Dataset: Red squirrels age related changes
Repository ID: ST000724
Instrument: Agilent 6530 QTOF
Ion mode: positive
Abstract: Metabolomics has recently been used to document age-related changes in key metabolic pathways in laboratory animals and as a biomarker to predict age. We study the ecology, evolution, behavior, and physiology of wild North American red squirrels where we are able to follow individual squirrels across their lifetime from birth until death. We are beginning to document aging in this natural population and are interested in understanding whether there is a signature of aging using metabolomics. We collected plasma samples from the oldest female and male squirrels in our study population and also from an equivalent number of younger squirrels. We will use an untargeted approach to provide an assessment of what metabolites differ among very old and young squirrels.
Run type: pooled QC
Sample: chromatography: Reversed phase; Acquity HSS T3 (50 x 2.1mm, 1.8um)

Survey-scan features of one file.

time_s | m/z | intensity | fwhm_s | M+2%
147 | 561.396 | 2.7e3 | 7 | -
147 | 727.458 | 2.5e3 | 5 | -
147 | 781.529 | 2.4e3 | 5 | -
147 | 683.433 | 2.4e3 | 4 | -
147 | 172.977 | 8.4e3 | 48 | -
147 | 143.034 | 6.3e3 | 8 | -
147 | 144.101 | 4.5e3 | 6 | -
152 | 122.058 | 2.4e3 | 3 | -
152 | 126.946 | 2.4e3 | 5 | -
153 | 103.025 | 6.5e3 | 5 | -
153 | 247.096 | 4.4e3 | 4 | -
153 | 189.039 | 3.7e3 | 5 | -
153 | 157.971 | 2.7e3 | 2 | -
153 | 86.069 | 2.6e3 | 5 | -
153 | 100.083 | 3.5e3 | 4 | -
153 | 97.940 | 2.3e3 | 5 | -
154 | 320.174 | 6.4e3 | 4 | -
154 | 121.149 | 2.7e3 | 5 | -
154 | 331.133 | 6.3e3 | 4 | -
156 | 84.932 | 4.8e3 | 5 | -
158 | 146.079 | 5.6e3 | 3 | -
161 | 132.101 | 5.4e3 | 38 | -
162 | 118.086 | 5.2e3 | 60 | -
162 | 194.117 | 2.5e3 | 41 | -
163 | 158.153 | 6.2e3 | 6 | -
163 | 221.093 | 2.7e3 | 9 | -
163 | 151.060 | 2.6e3 | 6 | -
165 | 202.143 | 6.8e3 | 8 | -
166 | 247.024 | 7.7e3 | 4 | -
166 | 203.074 | 2.4e3 | 7 | -
170 | 127.049 | 3.1e3 | 4 | -
170 | 137.048 | 2.3e3 | 14 | -
173 | 157.083 | 3.2e3 | 8 | -
173 | 225.044 | 4.0e3 | 5 | -
173 | 311.125 | 3.7e3 | 5 | -
173 | 97.969 | 3.6e3 | 61 | -
174 | 247.025 | 1.4e4 | 5 | -
174 | 158.003 | 5.2e3 | 29 | -
174 | 135.012 | 2.4e3 | 12 | -
175 | 199.106 | 2.3e3 | 12 | -
176 | 276.179 | 3.5e3 | 9 | -
177 | 328.140 | 2.3e3 | 9 | -
177 | 141.053 | 3.2e3 | 14 | -
179 | 207.087 | 8.7e3 | 11 | -
179 | 143.034 | 6.3e3 | 27 | -
180 | 185.078 | 6.8e3 | 8 | -
180 | 127.075 | 3.4e3 | 8 | -
182 | 140.071 | 3.2e3 | 10 | -
182 | 158.081 | 1.4e4 | 9 | -
182 | 140.069 | 4.1e3 | 6 | -
183 | 307.665 | 4.4e3 | 5 | -
185 | 202.144 | 1.3e4 | 7 | -
185 | 100.112 | 2.8e3 | 7 | -
185 | 146.117 | 8.7e3 | 7 | -
189 | 382.180 | 5.1e3 | 6 | -
191 | 171.062 | 3.5e3 | 6 | -
191 | 158.017 | 5.6e3 | 3 | -
191 | 485.090 | 3.3e3 | 7 | -
192 | 134.040 | 2.3e3 | 38 | -
193 | 178.095 | 3.3e3 | 6 | -
194 | 200.072 | 5.3e3 | 7 | -
199 | 144.101 | 1.1e4 | 7 | -
200 | 142.965 | 3.6e3 | 63 | -
200 | 116.032 | 2.3e3 | 4 | -
201 | 126.975 | 4.0e3 | 63 | -
203 | 150.053 | 3.4e3 | 8 | -
203 | 461.211 | 8.9e3 | 4 | -
203 | 129.537 | 4.2e3 | 8 | -
204 | 216.067 | 6.1e3 | 6 | -
210 | 261.100 | 2.4e3 | 5 | -
210 | 194.117 | 2.3e3 | 36 | -
211 | 172.977 | 9.6e3 | 164 | -
213 | 146.117 | 1.2e4 | 5 | -
213 | 100.112 | 4.4e3 | 5 | -
214 | 182.985 | 5.5e3 | 164 | -
214 | 302.196 | 4.9e3 | 5 | -
215 | 61.008 | 3.1e3 | 6 | -
215 | 311.160 | 7.5e3 | 4 | -
215 | 485.090 | 4.0e3 | 4 | -
217 | 129.055 | 7.9e3 | 7 | -
217 | 237.123 | 4.1e3 | 7 | -
217 | 255.134 | 4.1e3 | 7 | -
218 | 667.197 | 5.0e3 | 6 | 38
218 | 277.117 | 2.6e3 | 5 | -
218 | 446.129 | 5.2e3 | 5 | -
218 | 270.097 | 2.8e3 | 4 | -
218 | 277.114 | 2.7e3 | 4 | -
220 | 228.082 | 7.7e3 | 8 | -
220 | 111.044 | 6.0e3 | 7 | -
220 | 195.122 | 4.4e3 | 8 | -
220 | 101.060 | 3.6e3 | 8 | -
220 | 144.079 | 6.8e3 | 7 | -
220 | 399.213 | 3.5e3 | 4 | 29
221 | 145.078 | 2.5e3 | 6 | -
221 | 229.074 | 1.3e4 | 8 | -
221 | 132.083 | 1.0e4 | 6 | -
221 | 196.098 | 7.6e3 | 7 | -
221 | 413.179 | 6.3e3 | 6 | -
221 | 147.062 | 5.6e3 | 7 | -
221 | 243.053 | 4.4e3 | 8 | -
221 | 161.085 | 4.2e3 | 7 | -
221 | 143.071 | 4.0e3 | 8 | -
221 | 133.081 | 3.6e3 | 7 | -
221 | 170.058 | 3.0e3 | 7 | -
221 | 131.066 | 2.3e3 | 7 | -
222 | 130.065 | 6.5e3 | 8 | -
222 | 431.170 | 4.8e3 | 7 | 60
222 | 118.076 | 4.4e3 | 3 | -
222 | 160.092 | 2.9e3 | 7 | -
222 | 142.063 | 2.4e3 | 10 | -
225 | 312.130 | 4.4e3 | 7 | -
225 | 384.116 | 4.1e3 | 4 | -
226 | 199.058 | 2.4e3 | 5 | -
228 | 367.150 | 3.0e3 | 8 | -
229 | 304.175 | 5.2e3 | 8 | -
230 | 215.096 | 9.0e3 | 4 | -
230 | 201.046 | 3.5e3 | 5 | -
230 | 217.016 | 2.6e3 | 5 | -
231 | 89.531 | 4.2e3 | 5 | -
233 | 129.055 | 3.0e3 | 6 | -
234 | 59.050 | 3.3e3 | 6 | -
235 | 196.097 | 4.8e3 | 6 | -
235 | 205.046 | 3.9e3 | 9 | -
235 | 188.127 | 8.8e3 | 5 | -
236 | 123.045 | 3.3e3 | 6 | -
237 | 136.061 | 2.8e3 | 6 | -
238 | 133.077 | 6.1e3 | 5 | -
239 | 115.075 | 3.2e3 | 6 | -
242 | 180.064 | 8.5e3 | 6 | -
242 | 83.050 | 4.7e3 | 6 | -
242 | 158.082 | 8.6e3 | 6 | -
244 | 118.086 | 4.6e3 | 99 | -
245 | 251.053 | 3.0e3 | 4 | -
246 | 183.529 | 8.5e3 | 10 | -
246 | 159.027 | 5.7e3 | 10 | -
246 | 194.065 | 5.0e3 | 6 | -
246 | 340.995 | 3.6e3 | 12 | -
246 | 627.064 | 3.2e3 | 6 | 18
246 | 251.056 | 3.1e3 | 6 | -
246 | 242.026 | 2.4e3 | 8 | -
246 | 306.052 | 6.6e3 | 4 | -
246 | 343.061 | 4.6e3 | 11 | -
246 | 611.092 | 3.8e3 | 6 | -
246 | 382.021 | 3.8e3 | 12 | 7
246 | 371.030 | 3.5e3 | 11 | -
246 | 153.053 | 2.7e3 | 6 | -
246 | 339.989 | 2.7e3 | 10 | -
247 | 163.016 | 1.5e4 | 11 | -
247 | 325.032 | 3.5e3 | 7 | -
249 | 132.101 | 2.7e3 | 93 | -
250 | 192.069 | 4.7e3 | 9 | -
251 | 214.052 | 4.8e3 | 8 | -
252 | 188.075 | 6.5e3 | 2 | -
252 | 60.081 | 4.1e3 | 7 | -
252 | 181.083 | 3.5e3 | 6 | -
254 | 165.112 | 5.7e3 | 6 | -
254 | 224.092 | 2.3e3 | 3 | -
256 | 236.128 | 6.8e3 | 5 | -
258 | 139.073 | 4.6e3 | 5 | -
260 | 246.075 | 3.3e3 | 6 | -
260 | 243.184 | 2.5e3 | 7 | -
261 | 288.108 | 3.2e3 | 8 | -
261 | 293.064 | 1.0e4 | 8 | 4
261 | 175.530 | 2.5e3 | 8 | -
262 | 220.119 | 2.9e3 | 5 | -
263 | 182.079 | 3.6e3 | 11 | -
263 | 160.096 | 3.3e3 | 7 | -
264 | 196.097 | 5.9e3 | 5 | -
264 | 418.199 | 5.3e3 | 6 | -
264 | 244.064 | 3.6e3 | 6 | -
264 | 189.020 | 3.4e3 | 5 | -
265 | 211.058 | 8.2e3 | 7 | -
265 | 194.117 | 2.6e3 | 81 | -
265 | 261.144 | 2.4e3 | 8 | -
267 | 135.101 | 5.2e3 | 5 | -
268 | 175.034 | 2.4e3 | 10 | -
270 | 226.017 | 3.4e3 | 9 | -
270 | 195.063 | 2.9e3 | 6 | -
270 | 225.104 | 4.4e3 | 4 | -
270 | 210.045 | 3.9e3 | 9 | -
271 | 185.113 | 2.6e3 | 9 | -
274 | 298.097 | 1.1e4 | 4 | 8
274 | 245.046 | 6.0e3 | 6 | -
274 | 225.122 | 2.8e3 | 4 | -
274 | 223.066 | 2.5e3 | 5 | -
276 | 198.048 | 3.0e3 | 4 | -
281 | 116.029 | 3.1e3 | 102 | -
281 | 151.072 | 2.9e3 | 7 | -
282 | 248.119 | 4.0e3 | 8 | -
283 | 126.976 | 3.9e3 | 70 | -
284 | 155.069 | 5.2e3 | 8 | -
286 | 134.040 | 2.4e3 | 67 | -
289 | 245.092 | 4.1e3 | 6 | -
292 | 226.017 | 3.2e3 | 11 | -
292 | 153.054 | 2.5e3 | 8 | -
294 | 210.044 | 3.2e3 | 12 | -
295 | 383.090 | 3.0e3 | 5 | -
295 | 403.087 | 6.1e3 | 5 | -
295 | 224.029 | 4.7e3 | 6 | -
295 | 383.087 | 3.5e3 | 3 | -
295 | 598.109 | 2.6e3 | 5 | -
296 | 155.013 | 8.9e3 | 7 | -
296 | 576.129 | 8.1e3 | 4 | 10
296 | 162.055 | 7.9e3 | 6 | -
296 | 397.072 | 6.3e3 | 5 | -
296 | 218.017 | 4.4e3 | 7 | -
296 | 199.043 | 4.0e3 | 4 | -
296 | 275.012 | 3.7e3 | 6 | -
296 | 259.040 | 2.8e3 | 8 | -
296 | 413.043 | 2.6e3 | 5 | -
296 | 293.045 | 3.4e3 | 6 | -
296 | 113.985 | 3.2e3 | 7 | -
296 | 196.039 | 2.5e3 | 5 | -
297 | 239.148 | 5.3e3 | 6 | -
298 | 261.041 | 5.5e3 | 6 | -
298 | 130.159 | 3.6e3 | 5 | -
299 | 213.074 | 2.9e3 | 5 | -
300 | 138.055 | 7.1e3 | 5 | -
301 | 183.099 | 4.0e3 | 9 | -
301 | 402.206 | 3.7e3 | 6 | -
303 | 227.125 | 2.3e3 | 6 | -
304 | 190.051 | 2.9e3 | 9 | -
307 | 84.960 | 1.1e4 | 144 | -
309 | 275.139 | 6.9e3 | 5 | 52
309 | 110.009 | 3.9e3 | 102 | -
309 | 126.976 | 3.7e3 | 29 | -
310 | 167.014 | 2.6e3 | 62 | -
310 | 158.999 | 2.3e3 | 60 | -
315 | 259.087 | 3.1e3 | 5 | -
315 | 192.105 | 2.4e3 | 6 | -
317 | 141.088 | 3.0e3 | 5 | -
319 | 316.212 | 1.3e4 | 5 | -
320 | 158.003 | 4.8e3 | 102 | -
328 | 93.055 | 8.1e3 | 6 | -
328 | 206.058 | 6.6e3 | 7 | -
329 | 138.063 | 1.1e4 | 6 | -
329 | 120.053 | 1.1e4 | 5 | -
331 | 126.984 | 3.6e3 | 13 | -
331 | 118.094 | 3.1e3 | 13 | -
331 | 159.008 | 2.4e3 | 11 | -
332 | 211.101 | 2.3e3 | 6 | -
333 | 182.993 | 5.0e3 | 14 | -
334 | 158.011 | 4.3e3 | 14 | -
335 | 142.973 | 3.6e3 | 14 | -
336 | 167.015 | 2.6e3 | 17 | -
337 | 110.016 | 3.5e3 | 15 | -
337 | 923.013 | 3.1e3 | 57 | -
339 | 115.077 | 4.9e3 | 5 | -
339 | 69.072 | 2.8e3 | 6 | -
340 | 155.070 | 7.4e3 | 5 | -
340 | 61.010 | 3.3e3 | 5 | -
340 | 455.155 | 2.5e3 | 6 | -
344 | 118.086 | 3.6e3 | 343 | -
346 | 323.076 | 4.6e3 | 7 | -
346 | 137.034 | 3.3e3 | 5 | -
346 | 232.035 | 2.4e3 | 5 | -
347 | 116.519 | 3.8e3 | 5 | -
350 | 274.070 | 3.4e3 | 6 | -
351 | 252.088 | 5.8e3 | 6 | -
351 | 360.202 | 2.4e3 | 5 | -
352 | 125.059 | 3.0e3 | 6 | -
353 | 143.069 | 4.1e3 | 5 | -
358 | 158.004 | 5.1e3 | 182 | -
358 | 194.117 | 2.5e3 | 8 | -
364 | 257.101 | 3.3e3 | 4 | -
366 | 172.098 | 2.5e3 | 5 | -
367 | 194.111 | 2.7e3 | 5 | -
367 | 283.175 | 5.6e3 | 5 | -
371 | 203.047 | 2.3e3 | 4 | -
377 | 143.034 | 4.0e3 | 63 | -
382 | 116.029 | 3.4e3 | 503 | -
382 | 194.117 | 2.3e3 | 45 | -
383 | 260.186 | 3.8e3 | 6 | -
387 | 233.092 | 9.2e3 | 6 | -
387 | 203.139 | 3.9e3 | 5 | -
387 | 255.076 | 3.4e3 | 5 | -
387 | 255.074 | 3.9e3 | 6 | -
390 | 114.128 | 1.3e4 | 5 | -
390 | 385.126 | 4.1e3 | 3 | -
392 | 171.099 | 6.4e3 | 7 | -
392 | 209.080 | 4.0e3 | 5 | -
394 | 167.068 | 2.6e3 | 10 | -
396 | 233.093 | 5.8e3 | 6 | -
397 | 273.086 | 5.2e3 | 5 | -
400 | 149.060 | 4.2e3 | 5 | -
400 | 131.050 | 2.9e3 | 5 | -
400 | 107.049 | 9.6e3 | 5 | -
400 | 189.053 | 8.0e3 | 5 | -
404 | 369.133 | 4.8e3 | 5 | -
404 | 171.100 | 2.5e3 | 6 | -
405 | 329.139 | 3.5e3 | 5 | -
405 | 364.176 | 3.1e3 | 5 | -
407 | 139.112 | 7.9e3 | 5 | -
409 | 446.231 | 6.6e3 | 4 | -
411 | 300.197 | 3.2e3 | 5 | -
411 | 167.013 | 3.1e3 | 59 | -
413 | 216.064 | 3.3e3 | 4 | -
414 | 183.063 | 6.9e3 | 5 | -
414 | 143.070 | 2.8e3 | 4 | -
415 | 225.077 | 2.7e3 | 3 | -
418 | 255.128 | 3.4e3 | 5 | -
418 | 128.106 | 3.3e3 | 5 | -
419 | 196.095 | 5.2e3 | 5 | -
419 | 128.108 | 2.4e3 | 4 | -
420 | 174.112 | 4.0e3 | 6 | -
421 | 162.056 | 2.5e3 | 3 | -
421 | 194.084 | 1.3e4 | 4 | -
422 | 238.100 | 9.3e3 | 5 | 39
427 | 215.134 | 3.9e3 | 5 | -
429 | 344.229 | 5.4e3 | 4 | -
429 | 327.202 | 4.7e3 | 5 | -
430 | 297.140 | 3.5e3 | 4 | -
440 | 128.107 | 8.7e3 | 5 | -
440 | 156.102 | 5.9e3 | 5 | -
440 | 132.102 | 5.0e3 | 6 | -
441 | 86.097 | 3.3e3 | 5 | -
442 | 149.003 | 3.0e3 | 117 | -
444 | 126.977 | 4.9e3 | 133 | -
446 | 215.126 | 5.1e3 | 5 | -
447 | 242.175 | 4.9e3 | 5 | -
449 | 134.041 | 2.7e3 | 195 | -
450 | 181.084 | 2.9e3 | 6 | -
453 | 184.999 | 2.6e3 | 17 | -
453 | 283.133 | 1.1e4 | 5 | -
453 | 206.081 | 8.0e3 | 6 | -
453 | 329.140 | 7.1e3 | 4 | -
453 | 311.130 | 3.6e3 | 5 | -
454 | 228.063 | 5.3e3 | 5 | -
455 | 215.125 | 2.4e3 | 8 | -
456 | 184.993 | 2.5e3 | 5 | -
457 | 186.114 | 2.4e3 | 5 | -
459 | 249.111 | 2.3e3 | 6 | -
460 | 183.102 | 4.0e3 | 5 | -
460 | 167.071 | 3.4e3 | 4 | -
461 | 241.105 | 5.2e3 | 4 | -
461 | 201.111 | 2.5e3 | 6 | -
461 | 149.004 | 2.6e3 | 12 | -
464 | 377.146 | 5.9e3 | 4 | -
465 | 167.104 | 1.1e4 | 5 | -
466 | 127.112 | 4.8e3 | 5 | -
467 | 181.085 | 2.9e3 | 7 | -
468 | 147.058 | 8.5e3 | 5 | -
468 | 146.063 | 2.5e3 | 5 | -
470 | 143.033 | 3.5e3 | 62 | -
470 | 149.002 | 2.8e3 | 17 | -
472 | 210.110 | 4.1e3 | 5 | -
473 | 230.079 | 1.3e4 | 5 | -
473 | 162.092 | 3.0e3 | 5 | -
473 | 170.117 | 2.7e3 | 5 | -
473 | 184.996 | 2.5e3 | 14 | -
473 | 199.097 | 4.4e3 | 5 | -
473 | 166.086 | 3.9e3 | 5 | -
474 | 239.090 | 1.1e4 | 5 | -
474 | 187.096 | 5.7e3 | 4 | -
480 | 314.123 | 2.6e3 | 6 | -
481 | 319.078 | 7.6e3 | 5 | -
482 | 517.766 | 7.0e3 | 4 | -
483 | 393.210 | 1.5e4 | 4 | 4
483 | 388.255 | 5.3e3 | 4 | -
483 | 371.228 | 5.0e3 | 4 | -
486 | 269.091 | 1.1e4 | 5 | -
487 | 229.096 | 2.4e3 | 3 | -
487 | 194.117 | 2.7e3 | 181 | -
490 | 195.112 | 2.8e3 | 6 | -
494 | 169.120 | 9.9e3 | 5 | -
494 | 111.117 | 2.8e3 | 4 | -
495 | 184.997 | 2.4e3 | 15 | -
497 | 158.999 | 3.7e3 | 145 | -
499 | 283.116 | 3.1e3 | 5 | -
501 | 185.115 | 4.7e3 | 6 | -
502 | 344.207 | 3.2e3 | 4 | -
506 | 184.997 | 2.6e3 | 18 | -
507 | 171.100 | 2.8e3 | 5 | -
507 | 157.086 | 1.4e4 | 5 | -
507 | 175.097 | 4.5e3 | 5 | -
508 | 184.993 | 2.5e3 | 5 | -
508 | 267.156 | 3.7e3 | 4 | -
509 | 212.033 | 2.8e3 | 7 | -
511 | 269.171 | 3.1e3 | 4 | -
513 | 610.796 | 5.4e3 | 4 | -
514 | 430.244 | 4.4e3 | 5 | -
515 | 176.071 | 1.0e4 | 4 | -
516 | 198.053 | 2.8e3 | 5 | -
517 | 269.170 | 3.0e3 | 3 | -
518 | 234.580 | 2.8e3 | 3 | -
519 | 347.149 | 4.6e3 | 5 | -
519 | 447.075 | 3.5e3 | 7 | -
519 | 265.123 | 1.3e4 | 5 | -
519 | 203.078 | 5.5e3 | 7 | -
519 | 301.144 | 5.0e3 | 6 | -
519 | 431.103 | 4.6e3 | 9 | -
519 | 213.565 | 4.1e3 | 8 | -
519 | 747.209 | 3.9e3 | 5 | -
519 | 221.132 | 3.2e3 | 6 | -
520 | 539.192 | 1.4e4 | 5 | -
520 | 299.164 | 7.8e3 | 5 | -
520 | 386.636 | 6.9e3 | 6 | -
520 | 385.106 | 4.8e3 | 5 | -
520 | 297.149 | 3.8e3 | 6 | -
520 | 737.254 | 3.6e3 | 5 | -
